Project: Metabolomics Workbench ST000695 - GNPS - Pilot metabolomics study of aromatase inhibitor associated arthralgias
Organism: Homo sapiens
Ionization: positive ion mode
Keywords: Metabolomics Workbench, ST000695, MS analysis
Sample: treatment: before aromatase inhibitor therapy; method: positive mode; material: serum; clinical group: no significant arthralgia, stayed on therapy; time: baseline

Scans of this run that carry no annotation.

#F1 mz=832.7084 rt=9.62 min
[184.072, 71] | [521.453, 39] | [549.484, 41] | [575.513, 36] | [601.521, 29] |
[603.528, 34] | [649.520, 52] | [773.503, 54] | [815.673, 115] | [832.715, 999]

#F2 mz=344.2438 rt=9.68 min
[215.026, 118] | [228.088, 45] | [233.031, 39] | [251.197, 47] | [308.221, 53] |
[326.229, 85] | [327.006, 93] | [327.078, 999] | [327.200, 150]

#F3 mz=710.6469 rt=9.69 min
[287.274, 33] | [369.358, 73] | [395.372, 115] | [413.376, 151] | [439.401, 49] |
[669.250, 78] | [675.455, 86] | [675.596, 68] | [675.637, 39] | [710.643, 999]

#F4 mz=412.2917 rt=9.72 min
[100.111, 159] | [195.035, 222] | [196.045, 185] | [217.022, 649] | [218.024, 440] |
[232.989, 239] | [293.004, 181] | [352.160, 199] | [395.270, 938] | [412.290, 999]

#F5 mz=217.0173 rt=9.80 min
[55.059, 29] | [83.052, 55] | [98.977, 63] | [111.044, 76] | [115.962, 36] |
[133.973, 44] | [155.071, 120] | [173.081, 90] | [175.988, 106] | [217.020, 999]

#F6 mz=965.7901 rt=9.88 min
[217.016, 31] | [429.370, 596] | [445.368, 132] | [504.430, 46] | [575.502, 66] |
[652.529, 35] | [771.642, 409] | [948.805, 32] | [962.610, 43] | [965.790, 999]

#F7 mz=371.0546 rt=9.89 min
[59.062, 47] | [116.969, 436] | [195.037, 999] | [268.256, 40] | [268.951, 67] |
[311.001, 182] | [311.017, 43] | [329.014, 305] | [353.049, 153] | [371.057, 795]

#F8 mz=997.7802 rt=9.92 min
[195.036, 226] | [196.040, 54] | [429.372, 999] | [445.372, 59]

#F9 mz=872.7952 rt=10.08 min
[573.484, 420] | [574.492, 793] | [575.496, 999] | [576.507, 622] | [577.510, 662] |
[598.492, 458] | [599.496, 655] | [600.507, 374] | [601.511, 489] | [855.734, 938]

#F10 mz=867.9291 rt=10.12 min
[551.502, 265] | [552.499, 350] | [563.799, 505] | [564.797, 407] | [578.515, 396] |
[579.527, 999] | [580.530, 690] | [607.557, 294] | [612.887, 250] | [850.736, 272]

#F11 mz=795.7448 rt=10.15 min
[495.441, 369] | [496.444, 585] | [521.457, 496] | [522.460, 999] | [523.472, 262] |
[524.475, 522] | [549.487, 392] | [550.491, 905] | [577.517, 148] | [578.521, 391]

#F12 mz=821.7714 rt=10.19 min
[521.458, 345] | [522.461, 599] | [523.473, 453] | [524.476, 765] | [547.473, 546] |
[548.476, 999] | [549.488, 292] | [550.492, 615] | [575.505, 386] | [576.508, 874]

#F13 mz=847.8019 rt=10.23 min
[547.472, 433] | [548.475, 676] | [549.487, 751] | [550.490, 999] | [573.488, 609] |
[574.491, 963] | [575.503, 568] | [576.505, 886] | [602.523, 657] | [830.732, 359]

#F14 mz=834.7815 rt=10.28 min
[535.475, 914] | [537.490, 737] | [547.474, 120] | [549.490, 489] | [561.490, 981] |
[563.506, 749] | [575.506, 999] | [577.520, 107] | [589.521, 269] | [817.730, 66]

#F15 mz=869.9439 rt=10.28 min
[523.473, 232] | [535.473, 921] | [537.495, 477] | [549.483, 589] | [561.489, 999] |
[563.509, 601] | [575.502, 704] | [589.515, 614] | [599.513, 322] | [811.622, 442]

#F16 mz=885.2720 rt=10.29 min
[264.269, 216] | [563.506, 607] | [564.505, 203] | [580.831, 243] | [581.837, 148] |
[586.592, 214] | [587.502, 106] | [589.520, 125] | [866.837, 999] | [867.834, 210]

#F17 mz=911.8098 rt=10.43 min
[565.520, 394] | [566.526, 516] | [589.524, 408] | [607.857, 891] | [608.859, 999] |
[609.864, 816] | [610.868, 807] | [631.619, 448] | [893.858, 908] | [894.757, 431]

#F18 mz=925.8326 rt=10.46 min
[577.519, 145] | [578.522, 233] | [603.535, 563] | [604.539, 999] | [624.508, 182] |
[625.519, 216] | [626.523, 461] | [628.539, 198] | [652.539, 161] | [908.778, 481]

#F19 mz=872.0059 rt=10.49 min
[250.251, 305] | [572.575, 999] | [573.488, 142] | [574.591, 550] | [575.503, 256] |
[598.585, 427] | [599.509, 174] | [600.605, 145] | [854.804, 173] | [854.836, 381]

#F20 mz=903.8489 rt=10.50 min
[600.507, 42] | [601.515, 186] | [602.522, 540] | [603.527, 999] | [604.532, 962] |
[605.541, 539] | [606.545, 444] | [629.542, 49] | [630.546, 52] | [886.786, 332]

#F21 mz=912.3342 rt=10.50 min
[591.535, 295] | [607.854, 874] | [608.860, 957] | [609.865, 999] | [610.873, 644] |
[611.878, 452] | [612.885, 253] | [613.519, 118] | [614.628, 119] | [894.861, 675]

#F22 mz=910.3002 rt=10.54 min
[605.839, 176] | [606.847, 219] | [607.857, 205] | [608.862, 169] | [609.872, 128] |
[610.871, 123] | [611.883, 61] | [612.873, 29] | [905.754, 171] | [910.304, 999]

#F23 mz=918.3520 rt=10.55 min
[612.886, 117] | [613.892, 999] | [614.898, 115] | [918.352, 945]

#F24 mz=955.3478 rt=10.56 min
[575.507, 108] | [605.547, 351] | [629.544, 116] | [654.551, 169] | [655.563, 93] |
[673.506, 156] | [761.592, 289] | [919.868, 113] | [937.803, 221] | [955.349, 999]

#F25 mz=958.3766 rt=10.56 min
[59.063, 53] | [100.112, 13] | [369.351, 9] | [577.518, 9] | [601.522, 12] |
[764.588, 10] | [882.871, 11] | [883.773, 12] | [940.886, 16] | [958.371, 999]

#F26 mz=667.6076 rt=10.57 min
[161.133, 38] | [369.354, 255] | [370.355, 903] | [371.360, 999] | [372.362, 576] |
[667.615, 516]

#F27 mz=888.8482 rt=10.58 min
[575.503, 119] | [577.518, 47] | [587.502, 54] | [589.518, 999] | [591.534, 744] |
[601.518, 735] | [603.534, 351] | [615.535, 169] | [871.774, 146]

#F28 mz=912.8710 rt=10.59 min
[264.269, 326] | [589.515, 206] | [591.534, 876] | [613.518, 214] | [614.623, 244] |
[625.518, 204] | [630.616, 258] | [632.632, 999] | [894.863, 912] | [895.779, 265]

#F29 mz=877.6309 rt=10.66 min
[265.254, 61] | [575.503, 83] | [576.508, 156] | [577.517, 932] | [578.521, 999] |
[579.534, 72] | [580.536, 112] | [603.534, 709] | [604.537, 843] | [860.780, 154]

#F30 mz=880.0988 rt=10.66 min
[577.518, 167] | [578.524, 589] | [579.528, 999] | [580.530, 771] | [581.539, 35] |
[603.534, 75] | [604.539, 304] | [605.543, 573] | [606.546, 532] | [862.783, 55]
